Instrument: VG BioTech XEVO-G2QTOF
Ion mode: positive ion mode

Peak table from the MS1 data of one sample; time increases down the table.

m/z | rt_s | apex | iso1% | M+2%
270.946 | 44 | 4.5e2 | - | -
398.906 | 44 | 3.1e2 | - | -
400.908 | 44 | 3.1e2 | - | -
640.884 | 44 | 2.8e2 | - | -
167.014 | 44 | 2.8e2 | - | -
540.880 | 44 | 2.7e2 | - | -
426.904 | 45 | 4.7e2 | - | -
218.950 | 45 | 2.7e2 | - | -
314.925 | 45 | 2.6e2 | - | -
384.931 | 45 | 3.7e2 | - | -
427.899 | 45 | 3.5e2 | - | -
132.130 | 45 | 3.5e2 | - | -
410.926 | 45 | 3.1e2 | - | -
217.957 | 45 | 2.8e2 | - | -
102.034 | 45 | 4.3e2 | - | -
255.938 | 45 | 2.9e2 | - | -
268.945 | 45 | 3.2e2 | - | -
296.945 | 45 | 2.9e2 | - | -
151.950 | 45 | 2.7e2 | - | -
243.005 | 45 | 2.9e2 | - | -
153.948 | 45 | 3.1e2 | - | -
312.931 | 45 | 2.8e2 | - | -
147.113 | 46 | 5.6e2 | - | -
115.086 | 46 | 5.5e2 | - | -
141.957 | 46 | 4.7e2 | - | -
201.071 | 46 | 4.5e2 | - | -
201.074 | 46 | 3.6e2 | - | -
369.173 | 46 | 3.3e2 | - | -
130.087 | 46 | 5.3e2 | - | -
322.990 | 47 | 2.9e2 | - | -
217.047 | 47 | 2.6e2 | - | -
406.956 | 47 | 5.1e2 | 33 | -
238.905 | 47 | 2.7e2 | - | -
321.865 | 47 | 5.9e2 | - | -
518.807 | 47 | 3.5e2 | - | -
420.811 | 47 | 3.2e2 | - | -
490.911 | 47 | 3.1e2 | - | -
658.711 | 47 | 2.8e2 | - | -
422.933 | 47 | 2.8e2 | - | -
572.749 | 47 | 4.8e2 | - | -
